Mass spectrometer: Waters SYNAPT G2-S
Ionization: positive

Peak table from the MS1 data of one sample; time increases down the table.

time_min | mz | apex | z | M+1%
5.38 | 348.887 | 1.3e2 | - | -
5.38 | 259.895 | 1.2e2 | - | -
5.39 | 216.129 | 9.7e2 | 1 | 21
5.39 | 220.935 | 1.7e2 | - | -
5.39 | 141.935 | 1.4e2 | - | -
5.39 | 119.087 | 1.2e2 | - | -
5.39 | 177.113 | 1.2e2 | - | -
5.39 | 240.885 | 1.2e2 | - | -
5.39 | 336.865 | 1.1e2 | - | -
5.41 | 409.182 | 2.4e3 | 1 | 19
5.41 | 371.227 | 2.4e3 | 1 | 16
5.41 | 388.253 | 1.2e3 | 1 | 26
5.41 | 231.098 | 2.8e2 | - | -
5.41 | 206.917 | 1.9e2 | - | -
5.41 | 159.024 | 1.8e2 | - | -
5.41 | 205.089 | 1.6e2 | - | -
5.41 | 435.220 | 1.4e2 | - | -
5.41 | 143.959 | 1.4e2 | - | -
5.41 | 287.888 | 1.2e2 | - | -
5.41 | 226.923 | 1.2e2 | - | -
5.41 | 121.065 | 1.1e2 | - | -
5.43 | 416.285 | 1.4e3 | 1 | 20
5.43 | 476.305 | 2.9e2 | - | -
5.43 | 467.245 | 2.8e2 | - | -
5.43 | 154.933 | 2.1e2 | - | -
5.43 | 247.943 | 1.6e2 | - | -
5.43 | 119.049 | 1.5e2 | - | -
5.43 | 192.931 | 1.5e2 | - | -
5.43 | 133.086 | 1.3e2 | - | -
5.43 | 230.140 | 1.2e2 | - | -
5.43 | 183.962 | 1.1e2 | - | -
5.44 | 453.230 | 1.1e3 | 1 | 16
5.44 | 469.202 | 3.3e2 | - | -
5.44 | 448.273 | 2.7e2 | - | -
5.44 | 454.232 | 2.1e2 | - | -
5.44 | 213.966 | 1.5e2 | - | -
5.44 | 172.152 | 1.5e2 | - | -
5.47 | 146.981 | 2.3e2 | - | -
5.47 | 218.929 | 1.5e2 | - | -
5.47 | 168.925 | 1.3e2 | - | -
5.47 | 175.970 | 1.3e2 | - | -
5.49 | 407.186 | 3.1e2 | - | -
5.49 | 333.152 | 3.0e2 | - | -
5.49 | 429.169 | 2.9e2 | - | -
5.49 | 209.943 | 1.9e2 | - | -
5.49 | 272.879 | 1.9e2 | - | -
5.49 | 112.052 | 1.2e2 | - | -
5.51 | 471.352 | 2.8e2 | - | -
5.51 | 491.318 | 1.6e2 | - | -
5.51 | 180.990 | 1.3e2 | - | -
5.52 | 319.172 | 2.8e2 | - | -
5.52 | 206.947 | 1.7e2 | - | -
5.52 | 125.002 | 1.6e2 | - | -
5.52 | 282.980 | 1.6e2 | - | -
5.52 | 209.929 | 1.5e2 | - | -
5.52 | 205.929 | 1.3e2 | - | -
5.52 | 430.242 | 1.2e2 | - | -
5.52 | 286.892 | 1.2e2 | - | -
5.52 | 201.111 | 1.0e2 | - | -
5.54 | 259.963 | 3.1e2 | - | -
5.54 | 270.888 | 1.6e2 | - | -
5.54 | 210.948 | 1.5e2 | - | -
5.54 | 210.939 | 1.2e2 | - | -
5.54 | 220.179 | 1.2e2 | - | -
5.54 | 296.907 | 1.2e2 | - | -
5.54 | 348.886 | 1.1e2 | - | -
5.56 | 245.078 | 1.8e2 | - | -
5.56 | 273.092 | 1.8e2 | - | -
5.56 | 194.934 | 1.1e2 | - | -
5.57 | 136.922 | 3.3e2 | - | -
5.57 | 190.945 | 2.5e2 | - | -
5.57 | 182.986 | 1.7e2 | - | -
5.57 | 203.051 | 1.5e2 | - | -
5.57 | 265.901 | 1.4e2 | - | -
5.57 | 297.880 | 1.4e2 | - | -
5.57 | 195.100 | 1.2e2 | - | -
5.57 | 168.957 | 1.2e2 | - | -
5.57 | 259.114 | 1.2e2 | - | -
5.59 | 313.904 | 1.8e2 | - | -
5.59 | 141.071 | 1.7e2 | - | -
5.59 | 193.129 | 1.6e2 | - | -
5.59 | 212.963 | 1.3e2 | - | -
5.59 | 264.871 | 1.3e2 | - | -
5.59 | 229.893 | 1.2e2 | - | -
5.59 | 176.981 | 1.0e2 | - | -
5.62 | 289.162 | 2.1e2 | - | -
5.62 | 216.941 | 1.8e2 | - | -
5.62 | 293.108 | 1.6e2 | - | -
5.62 | 272.929 | 1.4e2 | - | -
5.62 | 140.983 | 1.3e2 | - | -
5.62 | 267.899 | 1.3e2 | - | -
5.62 | 299.923 | 1.2e2 | - | -
5.62 | 125.107 | 1.0e2 | - | -
5.64 | 391.283 | 1.4e2 | - | -
5.64 | 210.936 | 1.2e2 | - | -
5.65 | 245.135 | 9.6e2 | 1 | 16
5.65 | 511.270 | 2.9e2 | - | -
5.65 | 282.906 | 1.8e2 | - | -
5.65 | 191.918 | 1.3e2 | - | -
5.65 | 363.048 | 1.2e2 | - | -
